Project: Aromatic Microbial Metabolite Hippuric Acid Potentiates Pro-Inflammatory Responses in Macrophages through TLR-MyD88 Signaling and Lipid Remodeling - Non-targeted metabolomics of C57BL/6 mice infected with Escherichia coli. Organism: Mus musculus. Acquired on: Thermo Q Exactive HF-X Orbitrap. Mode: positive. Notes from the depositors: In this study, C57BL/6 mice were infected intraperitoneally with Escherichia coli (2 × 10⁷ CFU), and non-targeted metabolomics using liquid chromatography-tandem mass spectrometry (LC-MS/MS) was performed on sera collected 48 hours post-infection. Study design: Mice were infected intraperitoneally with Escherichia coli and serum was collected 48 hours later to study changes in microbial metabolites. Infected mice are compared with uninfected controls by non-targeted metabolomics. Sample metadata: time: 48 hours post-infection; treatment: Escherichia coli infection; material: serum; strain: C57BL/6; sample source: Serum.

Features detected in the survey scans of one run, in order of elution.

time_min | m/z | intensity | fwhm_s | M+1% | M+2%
8.42 | 180.0871 | 8.7e5 | 25 | - | -
8.42 | 244.0797 | 6.2e5 | 10 | - | -
8.42 | 102.1281 | 5.1e5 | 78 | - | -
8.42 | 252.1446 | 5.0e5 | 9 | - | -
8.42 | 383.1166 | 4.3e5 | 10 | - | -
8.42 | 64.0161 | 4.1e5 | 27 | - | -
8.42 | 385.0042 | 3.8e5 | 8 | - | -
8.42 | 215.1030 | 3.6e5 | 11 | - | -
8.42 | 597.7864 | 3.5e5 | 10 | 77 | -
8.44 | 147.0768 | 4.0e5 | 27 | - | -
8.44 | 301.0753 | 3.5e5 | 8 | - | -
8.44 | 161.0925 | 2.9e5 | 12 | - | -
8.44 | 158.9866 | 2.7e5 | 28 | - | -
8.45 | 148.0043 | 1.7e6 | 20 | - | -
8.45 | 148.0972 | 1.1e6 | 11 | - | -
8.45 | 265.0858 | 7.6e5 | 9 | - | -
8.45 | 220.0643 | 3.7e5 | 10 | - | -
8.47 | 162.1129 | 6.4e6 | 6 | - | -
8.47 | 171.1694 | 5.7e6 | 6 | - | -
8.47 | 198.0978 | 4.6e6 | 12 | - | -
8.47 | 154.1343 | 3.8e6 | 6 | 10 | -
8.47 | 304.1509 | 1.6e6 | 10 | 13 | -
8.47 | 95.0607 | 1.3e6 | 11 | - | -
8.47 | 160.1336 | 1.2e6 | 7 | - | -
8.47 | 146.1180 | 1.2e6 | 6 | - | -
8.47 | 168.0772 | 1.1e6 | 9 | - | -
8.47 | 203.1396 | 7.4e5 | 9 | - | -
8.47 | 185.5902 | 6.8e5 | 12 | - | -
8.47 | 523.0490 | 6.3e5 | 7 | - | -
8.47 | 85.0287 | 6.0e5 | 19 | - | -
8.47 | 398.0340 | 5.4e5 | 7 | - | -
8.47 | 204.1235 | 4.6e5 | 14 | - | -
8.49 | 59.0607 | 3.8e6 | 21 | - | -
8.49 | 170.0929 | 1.3e6 | 11 | - | -
8.49 | 383.2044 | 7.3e5 | 11 | - | -
8.49 | 129.0662 | 5.2e5 | 14 | - | -
8.49 | 452.2182 | 4.4e5 | 9 | - | -
8.49 | 282.0997 | 3.7e5 | 30 | - | -
8.49 | 126.0334 | 3.2e5 | 4 | - | -
8.49 | 242.0889 | 2.9e5 | 9 | - | -
8.51 | 114.0917 | 5.8e6 | 22 | - | -
8.51 | 154.1342 | 3.7e6 | 6 | 10 | -
8.51 | 138.5999 | 1.6e6 | 10 | - | -
8.51 | 126.0184 | 1.5e6 | 10 | - | -
8.51 | 343.1077 | 6.8e5 | 9 | - | -
8.51 | 496.1133 | 3.1e5 | 6 | - | -
8.53 | 351.1590 | 5.6e6 | 10 | 15 | 4
8.53 | 191.1030 | 3.6e6 | 3 | - | -
8.53 | 212.1017 | 2.6e6 | 13 | 9 | 54
8.53 | 214.1190 | 2.5e6 | 9 | 9 | -
8.53 | 121.5704 | 1.5e6 | 10 | - | -
8.53 | 242.1272 | 9.7e5 | 10 | - | -
8.53 | 60.2816 | 7.8e5 | 10 | - | -
8.53 | 60.2820 | 6.4e5 | 10 | - | -
8.53 | 121.5673 | 4.9e5 | 7 | - | -
8.53 | 197.1402 | 4.3e5 | 7 | - | -
8.55 | 107.0657 | 3.0e6 | 11 | - | -
8.55 | 102.0553 | 2.4e6 | 12 | - | -
8.55 | 212.0896 | 1.6e6 | 16 | - | -
8.55 | 349.1005 | 1.3e6 | 11 | - | -
8.55 | 171.1694 | 1.1e6 | 4 | - | -
8.55 | 78.0674 | 1.0e6 | 12 | - | -
8.55 | 247.1294 | 1.0e6 | 9 | - | -
8.55 | 74.0602 | 9.1e5 | 12 | - | -
8.55 | 250.1113 | 4.9e5 | 8 | - | -
8.55 | 256.0934 | 4.4e5 | 9 | - | -
8.55 | 229.0857 | 4.1e5 | 13 | - | -
8.55 | 97.0288 | 4.1e5 | 21 | - | -
8.55 | 228.1083 | 3.8e5 | 12 | - | -
8.55 | 125.0714 | 3.6e5 | 17 | - | -
8.57 | 248.0957 | 2.3e6 | 10 | 13 | 25
8.57 | 206.1029 | 2.2e6 | 11 | 11 | -
8.57 | 124.0731 | 9.3e5 | 10 | - | -
8.57 | 183.5763 | 9.1e5 | 8 | - | -
8.57 | 149.0602 | 4.6e5 | 46 | - | -
8.57 | 366.1450 | 4.6e5 | 8 | - | -
8.57 | 212.1212 | 4.2e5 | 12 | - | -
8.57 | 245.0807 | 3.9e5 | 10 | - | -
8.57 | 171.0656 | 3.4e5 | 12 | - | -
8.57 | 251.0472 | 3.3e5 | 85 | - | -
8.57 | 246.0838 | 3.1e5 | 10 | - | -
8.59 | 252.0367 | 4.1e5 | 10 | - | -
8.59 | 236.1134 | 3.5e5 | 53 | - | -
8.59 | 203.0555 | 3.3e5 | 11 | - | -
8.59 | 337.1101 | 2.8e5 | 9 | - | -
8.60 | 127.0217 | 4.1e6 | 12 | - | -
8.60 | 108.0117 | 2.5e6 | 11 | - | -
8.60 | 258.1014 | 1.6e6 | 9 | - | -
8.60 | 231.0992 | 1.4e6 | 4 | - | -
8.60 | 503.0626 | 5.6e5 | 10 | - | -
8.60 | 189.0762 | 5.4e5 | 8 | - | -
8.60 | 129.0550 | 4.7e5 | 12 | - | -
8.60 | 634.5950 | 4.5e5 | 9 | - | -
8.60 | 126.4347 | 3.7e5 | 9 | - | -
8.60 | 111.0444 | 3.7e5 | 28 | - | -
8.60 | 462.1473 | 3.5e5 | 91 | - | -
8.60 | 213.1017 | 3.5e5 | 7 | - | -
8.62 | 376.0519 | 3.2e6 | 10 | - | -
8.62 | 501.0669 | 2.7e6 | 12 | - | -
8.62 | 626.0818 | 2.3e6 | 13 | 19 | 22
